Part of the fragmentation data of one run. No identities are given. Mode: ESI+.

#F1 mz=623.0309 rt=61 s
**big peaks, >33%** 477.989; 540.008; 558.019; 623.032
**mid-size peaks, 8-33%** 290.927; 331.953; 351.961; 373.964; 393.971; 413.976; 415.974; 455.987; 475.995; 541.007
**small peaks, <8%** 269.937; 289.946; 333.949; 353.952

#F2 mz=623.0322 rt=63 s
**big peaks, >33%** 477.990; 540.007; 558.016; 623.032
**mid-size peaks, 8-33%** 331.954; 393.971; 413.977; 415.973; 455.987; 475.994; 541.010
**small peaks, <8%** 289.944; 290.928; 291.941; 351.957; 353.955; 457.981; 478.991

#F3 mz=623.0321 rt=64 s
**big peaks, >33%** 477.990; 540.006; 558.017; 623.032
**mid-size peaks, 8-33%** 331.954; 351.959; 393.971; 413.978; 415.973; 455.988; 475.994; 541.009
**small peaks, <8%** 287.948; 289.944; 353.955; 373.964; 457.985; 478.990

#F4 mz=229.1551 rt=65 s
**big peaks, >33%** 116.073
**mid-size peaks, 8-33%** 100.079; 113.035; 123.086; 171.085
**small peaks, <8%** 117.080; 154.959; 157.091; 163.034; 165.004; 169.098; 177.011; 184.107; 198.089; 207.023; 209.185; 213.113

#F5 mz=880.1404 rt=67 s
**big peaks, >33%** 259.116
**mid-size peaks, 8-33%** 260.117; 644.014; 645.014
**small peaks, <8%** 245.090; 263.137; 622.030

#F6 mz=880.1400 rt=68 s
**big peaks, >33%** 259.116; 644.015
**mid-size peaks, 8-33%** 260.122
**small peaks, <8%** 259.041; 645.011

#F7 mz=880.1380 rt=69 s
**big peaks, >33%** 259.115
**mid-size peaks, 8-33%** 260.119; 644.014
**small peaks, <8%** 262.121; 622.034

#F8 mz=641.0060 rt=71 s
**big peaks, >33%** 602.026
**mid-size peaks, 8-33%** 186.966; 455.991; 514.229; 576.962; 603.029; 640.997
**small peaks, <8%** 140.083; 226.982; 229.159; 252.100; 270.033; 381.295; 394.078; 500.177; 538.018; 599.948; 601.890

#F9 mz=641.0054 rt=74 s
**big peaks, >33%** 602.022
**mid-size peaks, 8-33%** 248.981; 274.938; 415.930; 518.016; 581.956; 583.002; 603.026; 622.070
**small peaks, <8%** 158.117; 178.086; 222.132; 237.100; 279.095; 405.050; 544.243; 582.017; 641.001

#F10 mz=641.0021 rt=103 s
**big peaks, >33%** 602.026
**mid-size peaks, 8-33%** 190.981; 226.976; 324.922; 396.967; 436.837; 473.043; 518.004; 519.996; 538.017; 582.014; 601.959; 603.037; 604.032; 641.005
**small peaks, <8%** 208.966; 343.111; 404.039

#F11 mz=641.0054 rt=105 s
**big peaks, >33%** 602.021
**mid-size peaks, 8-33%** 310.988; 477.977; 540.012; 582.021; 603.022
**small peaks, <8%** 184.081; 224.922; 246.987; 290.009; 362.098; 375.962; 481.207; 517.978; 566.325; 601.953; 604.037; 631.025

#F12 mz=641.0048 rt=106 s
**big peaks, >33%** 602.020
**mid-size peaks, 8-33%** 538.020; 603.031; 622.044; 640.996
**small peaks, <8%** 265.094; 267.077; 329.166; 457.726; 481.982; 518.004; 520.006; 535.964; 538.995; 540.003; 581.965; 617.975; 637.999

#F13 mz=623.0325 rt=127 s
**big peaks, >33%** 477.990; 540.006; 623.032
**mid-size peaks, 8-33%** 331.954; 393.971; 413.978; 415.974; 455.987; 475.994; 541.009; 558.015
**small peaks, <8%** 269.939; 289.942; 351.961; 353.956; 373.963; 457.984; 478.985

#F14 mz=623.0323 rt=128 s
**big peaks, >33%** 477.990; 540.006; 558.018; 623.032
**mid-size peaks, 8-33%** 331.954; 351.959; 393.971; 413.976; 415.972; 455.988; 475.993; 541.007
**small peaks, <8%** 269.937; 289.943; 353.955; 395.965; 457.983; 478.987

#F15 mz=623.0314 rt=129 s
**big peaks, >33%** 477.990; 540.007; 623.033
**mid-size peaks, 8-33%** 331.954; 351.961; 393.971; 413.977; 415.973; 455.989; 475.995; 541.010; 558.019
**small peaks, <8%** 287.949; 289.942; 353.954; 373.966; 457.983; 559.019

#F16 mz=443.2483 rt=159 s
**big peaks, >33%** 229.155; 230.140
**mid-size peaks, 8-33%** 120.080; 129.101; 164.110; 168.107; 169.096; 183.150; 185.090; 197.096; 201.126; 212.128; 215.143; 231.096; 247.119; 309.143; 344.183; 357.186

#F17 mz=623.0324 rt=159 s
**big peaks, >33%** 477.990; 540.006; 623.033
**mid-size peaks, 8-33%** 331.953; 351.959; 393.971; 413.977; 415.971; 455.987; 475.994; 541.008; 558.016
**small peaks, <8%** 269.937; 287.947; 289.943; 353.956; 457.984; 559.019

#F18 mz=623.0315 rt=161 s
**big peaks, >33%** 477.990; 540.005; 623.031
**mid-size peaks, 8-33%** 331.952; 351.960; 393.970; 413.976; 415.970; 455.987; 475.993; 541.008; 558.017
**small peaks, <8%** 287.949; 289.943; 353.956; 395.967; 457.982; 478.986

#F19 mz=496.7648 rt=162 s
**big peaks, >33%** 183.150
**mid-size peaks, 8-33%** 110.074; 175.111; 184.153; 195.086; 211.143; 215.141; 252.109; 267.107; 323.181; 351.181; 381.152
**small peaks, <8%** 129.105; 167.092; 187.073; 224.113; 464.252; 480.218

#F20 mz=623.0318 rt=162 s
**big peaks, >33%** 477.989; 540.006; 558.017; 623.031
**mid-size peaks, 8-33%** 331.953; 351.960; 393.970; 413.977; 415.973; 455.988; 475.993; 541.008
**small peaks, <8%** 269.936; 287.947; 289.944; 291.940; 457.985; 478.989

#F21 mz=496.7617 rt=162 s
**big peaks, >33%** 183.150; 211.145
**mid-size peaks, 8-33%** 110.073; 129.103; 184.152; 195.086; 212.151; 215.135; 226.154; 234.099; 252.109; 267.109; 323.181; 324.135; 351.181; 381.152; 438.175; 480.221

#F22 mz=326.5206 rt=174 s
**big peaks, >33%** 170.062
**mid-size peaks, 8-33%** 103.056; 120.083; 129.107; 130.069; 132.083; 159.093; 171.063; 227.156; 228.170; 231.151; 244.165; 245.172; 259.142
**small peaks, <8%** 115.054; 123.048; 146.060; 197.132

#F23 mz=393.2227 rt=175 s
**big peaks, >33%** 114.094; 128.107; 216.124; 230.140; 231.174; 273.180; 309.180
**mid-size peaks, 8-33%** 110.071; 115.081; 115.099; 120.080; 129.101; 136.077; 138.086; 198.111; 212.135; 227.171; 258.134

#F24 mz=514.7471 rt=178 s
**big peaks, >33%** 129.105; 141.102; 211.109; 212.109; 268.129
**mid-size peaks, 8-33%** 142.111; 155.085; 169.100; 186.122; 187.076; 195.115; 227.100; 239.107; 240.133; 244.092; 297.159; 302.144; 444.200

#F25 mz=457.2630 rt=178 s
**big peaks, >33%** 229.155
**mid-size peaks, 8-33%** 110.073; 129.106; 136.042; 167.094; 178.088; 185.163; 194.093; 195.111; 197.130; 213.091; 227.103; 230.153; 263.143; 295.165; 344.183; 360.197
**small peaks, <8%** 163.090

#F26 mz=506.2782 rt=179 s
**big peaks, >33%** 197.131; 213.125; 310.177; 407.235
**mid-size peaks, 8-33%** 120.080; 126.054; 169.134; 195.111; 203.107; 226.158; 229.158; 258.154; 263.138; 264.141; 279.139; 311.176; 348.093; 408.227

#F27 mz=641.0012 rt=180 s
**big peaks, >33%** 602.022
**mid-size peaks, 8-33%** 229.152; 263.137; 294.127; 323.126; 326.209; 327.215; 601.877; 601.974; 641.008
**small peaks, <8%** 215.108; 244.161; 261.118; 341.132; 388.265; 410.214; 415.198; 455.989

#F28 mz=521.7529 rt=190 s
**big peaks, >33%** 133.063; 283.140
**mid-size peaks, 8-33%** 125.071; 129.107; 136.075; 141.105; 159.092; 169.100; 203.063; 214.086; 215.142; 220.098; 233.133; 256.150; 263.135; 284.141; 368.234; 396.226

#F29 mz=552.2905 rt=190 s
**big peaks, >33%** 120.084; 187.108; 204.133; 215.102; 235.113; 262.121; 319.162; 432.242; 529.304
**mid-size peaks, 8-33%** 169.097; 183.148; 186.123; 245.095; 326.170; 361.184; 362.171; 476.217; 530.299

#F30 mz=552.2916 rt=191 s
**big peaks, >33%** 120.083; 187.110; 319.162; 529.300
**mid-size peaks, 8-33%** 129.101; 183.149; 204.138; 211.147; 215.103; 217.100; 235.108; 262.118; 320.164; 377.145; 432.245; 476.213; 511.286; 530.294

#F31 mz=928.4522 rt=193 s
**big peaks, >33%** 283.142; 284.139; 368.231; 396.217; 533.236; 928.454
**mid-size peaks, 8-33%** 146.028; 159.092; 256.152; 306.129; 341.164; 380.186; 397.235; 428.192; 493.277; 534.242; 646.318; 679.363

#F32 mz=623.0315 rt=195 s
**big peaks, >33%** 477.988; 540.005; 558.017; 623.031
**mid-size peaks, 8-33%** 289.942; 331.953; 351.960; 393.970; 413.976; 415.972; 455.988; 475.994; 541.008
**small peaks, <8%** 291.937; 329.956; 353.954; 457.983; 478.988

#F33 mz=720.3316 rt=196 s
**big peaks, >33%** 193.082; 256.143; 284.139; 341.159; 533.233; 534.233
**mid-size peaks, 8-33%** 125.071; 130.065; 145.062; 175.073; 214.071; 232.094; 436.171; 512.203; 622.033; 646.312; 646.347; 680.294

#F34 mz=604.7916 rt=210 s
**big peaks, >33%** 302.148
**mid-size peaks, 8-33%** 205.100; 283.137; 303.151; 495.184; 512.216
**small peaks, <8%** 129.108; 169.103; 188.070; 205.069; 206.100; 213.129; 242.191; 249.121; 284.141; 415.180; 440.231; 513.205

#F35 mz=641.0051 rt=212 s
**big peaks, >33%** 602.026
**mid-size peaks, 8-33%** 603.044; 622.017
**small peaks, <8%** 144.084; 152.055; 220.776; 293.079; 311.110; 351.946; 358.112; 375.875; 379.240; 456.157; 477.214; 516.295; 542.996; 598.967; 601.935

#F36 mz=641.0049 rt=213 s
**big peaks, >33%** 602.023
**mid-size peaks, 8-33%** 527.289; 540.001; 582.033; 601.924; 603.029
**small peaks, <8%** 171.115; 215.125; 217.130; 338.012; 349.001; 355.135; 376.997; 436.854; 510.274; 523.250; 614.970; 620.610

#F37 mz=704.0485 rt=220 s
**big peaks, >33%** 644.014
**mid-size peaks, 8-33%** 602.022
**small peaks, <8%** 144.084; 148.115; 272.173; 284.104; 285.116; 297.048; 311.176; 313.204; 316.897; 324.118; 330.169; 353.101; 409.232; 506.790; 630.335; 692.800

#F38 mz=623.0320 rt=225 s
**big peaks, >33%** 477.989; 540.006; 623.033
**mid-size peaks, 8-33%** 331.955; 393.970; 413.977; 415.972; 455.987; 475.993; 541.008; 558.017
**small peaks, <8%** 289.944; 329.958; 351.959; 373.961; 395.965; 457.985; 478.990

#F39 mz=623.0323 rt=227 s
**big peaks, >33%** 477.988; 540.006; 623.032
**mid-size peaks, 8-33%** 331.955; 351.961; 393.970; 413.977; 415.973; 455.988; 475.993; 541.009; 558.018
**small peaks, <8%** 287.947; 289.942; 353.956; 373.964; 457.983; 478.988

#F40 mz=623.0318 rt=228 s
**big peaks, >33%** 477.989; 540.005; 558.016; 623.033
**mid-size peaks, 8-33%** 289.944; 331.954; 393.971; 413.975; 415.972; 455.988; 475.993; 541.009
**small peaks, <8%** 287.948; 351.959; 353.956; 457.984; 478.989; 559.019

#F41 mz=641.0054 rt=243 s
**big peaks, >33%** 602.024
**mid-size peaks, 8-33%** 455.984; 582.024; 601.890; 601.961; 603.032
**small peaks, <8%** 116.005; 143.079; 233.009; 248.060; 299.023; 306.764; 466.983; 524.113; 538.012; 540.021; 620.980; 622.027

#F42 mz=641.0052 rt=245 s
**big peaks, >33%** 602.028
**mid-size peaks, 8-33%** 186.126; 199.153; 284.189; 290.922; 300.967; 337.205; 373.946; 438.222; 455.975; 457.993; 519.004; 538.011; 540.014; 566.065; 603.027; 604.020; 639.424

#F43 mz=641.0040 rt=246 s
**big peaks, >33%** 602.029
**mid-size peaks, 8-33%** 229.154; 300.985; 433.071; 436.040; 518.017; 540.012; 583.023; 603.031; 622.008; 637.673; 637.988; 641.004
**small peaks, <8%** 312.195; 410.879; 454.880; 484.798; 538.018

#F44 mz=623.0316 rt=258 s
**big peaks, >33%** 477.990; 540.006; 558.017; 623.032
**mid-size peaks, 8-33%** 331.954; 351.961; 393.970; 413.976; 415.971; 455.988; 475.994; 541.009
**small peaks, <8%** 269.938; 289.944; 333.951; 353.955; 457.982; 478.986

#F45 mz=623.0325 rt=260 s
**big peaks, >33%** 477.989; 540.006; 558.017; 623.032
**mid-size peaks, 8-33%** 331.955; 351.960; 393.970; 413.976; 415.973; 455.988; 475.994; 541.009
**small peaks, <8%** 287.947; 289.943; 290.926; 353.955; 373.963; 457.983

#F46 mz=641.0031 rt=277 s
**big peaks, >33%** 602.022
**mid-size peaks, 8-33%** 95.045; 105.987; 265.106; 301.209; 314.166; 351.188; 360.906; 432.986; 489.980; 517.997; 539.998; 601.963; 603.025; 603.069; 619.239
**small peaks, <8%** 430.018

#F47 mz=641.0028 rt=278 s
**big peaks, >33%** 602.024
**mid-size peaks, 8-33%** 113.993; 147.048; 154.020; 187.091; 213.132; 246.023; 284.105; 285.107; 330.161; 433.252; 518.007; 539.998; 582.007; 603.031; 640.996
**small peaks, <8%** 157.081; 224.947

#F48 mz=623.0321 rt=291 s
**big peaks, >33%** 477.989; 540.007; 623.032
**mid-size peaks, 8-33%** 289.945; 331.953; 351.959; 393.971; 413.978; 415.972; 455.987; 475.994; 541.008; 558.017
**small peaks, <8%** 290.927; 353.954; 395.967; 457.982; 478.987

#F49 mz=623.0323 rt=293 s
**big peaks, >33%** 477.988; 540.005; 558.015; 623.031
**mid-size peaks, 8-33%** 331.955; 393.970; 413.977; 415.972; 455.987; 475.994; 541.008
**small peaks, <8%** 289.943; 333.948; 351.959; 353.954; 373.965; 457.984; 559.018

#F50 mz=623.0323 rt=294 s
**big peaks, >33%** 477.989; 540.006; 623.031
**mid-size peaks, 8-33%** 331.954; 351.959; 393.970; 413.977; 415.971; 455.986; 475.994; 541.009; 558.017
**small peaks, <8%** 125.993; 289.943; 290.927; 291.938; 353.954; 457.983

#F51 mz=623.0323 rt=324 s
**big peaks, >33%** 477.988; 540.005; 558.015; 623.030
**mid-size peaks, 8-33%** 289.945; 331.956; 351.960; 393.969; 413.977; 415.972; 455.988; 475.994; 541.007
**small peaks, <8%** 287.947; 290.926; 353.956; 457.982; 478.989

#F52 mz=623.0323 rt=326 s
**big peaks, >33%** 477.990; 540.006; 558.016; 623.032
**mid-size peaks, 8-33%** 331.955; 351.959; 393.970; 413.977; 415.971; 455.986; 475.994; 541.009
**small peaks, <8%** 289.944; 290.928; 353.956; 395.968; 457.985; 478.985

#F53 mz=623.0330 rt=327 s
**big peaks, >33%** 477.990; 540.006; 558.017; 623.032
**mid-size peaks, 8-33%** 331.952; 351.959; 393.970; 413.978; 415.974; 455.986; 475.993; 541.009
**small peaks, <8%** 269.938; 287.949; 289.944; 329.959; 457.981; 478.987

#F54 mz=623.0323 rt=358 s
**big peaks, >33%** 477.989; 540.007; 623.032
**mid-size peaks, 8-33%** 289.943; 331.954; 351.959; 393.970; 413.977; 415.972; 455.988; 475.992; 541.010; 558.016
**small peaks, <8%** 269.937; 290.927; 333.949; 353.957; 457.981

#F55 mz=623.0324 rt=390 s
**big peaks, >33%** 477.989; 540.006; 558.018; 623.032
**mid-size peaks, 8-33%** 289.944; 331.954; 351.961; 393.970; 413.978; 415.973; 455.988; 475.993; 541.008
**small peaks, <8%** 269.938; 287.946; 290.930; 373.965; 457.983

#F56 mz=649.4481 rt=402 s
**big peaks, >33%** 649.447
**small peaks, <8%** 139.955; 186.917; 210.181; 221.088; 311.009; 313.147; 385.120; 402.224; 415.029; 453.141; 459.938; 521.262; 568.997

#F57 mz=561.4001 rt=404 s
**big peaks, >33%** 561.399
**small peaks, <8%** 248.110; 277.177; 288.988; 316.987; 329.006; 329.224; 477.289; 507.218

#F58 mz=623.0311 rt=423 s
**big peaks, >33%** 477.990; 540.006; 558.016; 623.031
**mid-size peaks, 8-33%** 331.954; 351.961; 393.972; 413.977; 415.974; 455.987; 475.994; 541.011
**small peaks, <8%** 287.949; 289.944; 352.945; 353.956; 457.981; 478.989

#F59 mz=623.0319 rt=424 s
**big peaks, >33%** 477.990; 540.005; 558.017; 623.031
**mid-size peaks, 8-33%** 289.941; 331.955; 393.968; 413.978; 415.974; 455.987; 457.983; 475.993; 541.010
**small peaks, <8%** 291.941; 351.960; 353.955; 395.966; 478.987

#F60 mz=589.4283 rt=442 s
**big peaks, >33%** 589.430
**mid-size peaks, 8-33%** 242.844; 455.994; 586.043
**small peaks, <8%** 153.091; 177.126; 184.984; 270.049; 274.934; 316.764; 379.038; 383.221; 401.170; 523.484; 558.017

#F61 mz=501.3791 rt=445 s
**big peaks, >33%** 501.379
**small peaks, <8%** 133.103; 165.109; 166.996; 171.087; 173.133; 184.892; 206.927; 237.019; 238.924; 243.130; 278.836; 281.900; 341.056

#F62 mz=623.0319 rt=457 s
**big peaks, >33%** 477.990; 540.007; 558.016; 623.033
**mid-size peaks, 8-33%** 331.953; 351.962; 393.972; 413.977; 415.975; 455.984; 475.993; 541.006
**small peaks, <8%** 289.944; 290.927; 353.954; 373.966; 457.981; 478.984

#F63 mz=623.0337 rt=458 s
**big peaks, >33%** 477.991; 540.006; 558.017; 623.034
**mid-size peaks, 8-33%** 289.943; 331.954; 351.960; 353.955; 393.971; 413.978; 415.972; 455.989; 457.984; 475.994; 541.010
**small peaks, <8%** 269.938; 291.940; 395.966

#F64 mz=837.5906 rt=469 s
**big peaks, >33%** 837.591
**small peaks, <8%** 118.089; 125.135; 165.094; 178.113; 183.063; 184.046; 203.057; 232.895; 253.137; 274.999; 281.157; 341.173; 346.795; 366.243; 420.836; 611.885; 649.265

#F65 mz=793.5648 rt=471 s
**big peaks, >33%** 793.558
**small peaks, <8%** 123.044; 133.088; 148.929; 178.113; 195.012; 247.062; 249.148; 339.140; 381.161; 444.848; 551.486; 576.311; 621.935; 791.383

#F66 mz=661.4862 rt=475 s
**big peaks, >33%** 661.489
**small peaks, <8%** 99.046; 143.071; 181.054; 284.821; 333.071

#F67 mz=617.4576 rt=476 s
**big peaks, >33%** 539.999; 617.462
**mid-size peaks, 8-33%** 331.953; 371.969; 393.973; 415.976; 455.985; 475.990; 477.994; 558.017
**small peaks, <8%** 125.034; 243.939; 267.941; 312.987; 330.995; 351.954; 382.305; 413.972

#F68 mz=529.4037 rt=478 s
**big peaks, >33%** 529.406
**small peaks, <8%** 157.124; 184.883; 227.075; 240.131; 283.240; 527.133

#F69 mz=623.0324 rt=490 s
**big peaks, >33%** 477.991; 540.006; 558.016; 623.033
**mid-size peaks, 8-33%** 289.942; 331.953; 393.970; 413.976; 415.972; 455.988; 475.995; 541.008
**small peaks, <8%** 125.993; 269.938; 351.958; 373.963; 457.983; 478.992

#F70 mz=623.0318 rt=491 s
**big peaks, >33%** 477.991; 540.005; 558.016; 623.032
**mid-size peaks, 8-33%** 289.942; 331.953; 351.960; 393.969; 413.977; 415.973; 455.986; 475.993; 541.009
**small peaks, <8%** 269.937; 290.925; 329.955; 353.953; 457.983

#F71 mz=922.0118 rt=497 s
**big peaks, >33%** 922.017
**small peaks, <8%** 162.903; 171.111; 198.020; 204.175; 250.175; 275.128; 284.815; 292.228; 293.993; 302.874; 341.978; 353.138; 542.708; 565.944; 566.410; 677.986; 789.991

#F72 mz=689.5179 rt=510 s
**big peaks, >33%** 689.514
**mid-size peaks, 8-33%** 190.903
**small peaks, <8%** 107.090; 185.115; 195.092; 197.077; 226.050; 230.141; 240.965; 247.172; 284.814; 311.039; 326.144; 329.244; 353.282; 354.037; 419.095; 598.245

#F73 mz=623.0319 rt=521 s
**big peaks, >33%** 477.989; 540.007; 623.033
**mid-size peaks, 8-33%** 331.954; 351.961; 393.969; 413.976; 415.972; 455.987; 457.979; 475.991; 541.007; 558.019
**small peaks, <8%** 289.942; 311.950; 333.948; 353.957; 478.989

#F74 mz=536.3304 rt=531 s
**big peaks, >33%** 253.042; 309.105; 365.168
**mid-size peaks, 8-33%** 282.277; 310.106; 366.167
**small peaks, <8%** 147.117; 177.009; 254.052; 283.283; 311.109; 327.114; 365.116; 367.171; 383.182; 421.225; 422.231; 499.272

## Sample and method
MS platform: maXis
Study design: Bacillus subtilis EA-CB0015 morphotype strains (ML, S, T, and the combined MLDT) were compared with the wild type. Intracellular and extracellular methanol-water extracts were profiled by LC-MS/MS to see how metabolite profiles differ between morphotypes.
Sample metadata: run type: blank
Data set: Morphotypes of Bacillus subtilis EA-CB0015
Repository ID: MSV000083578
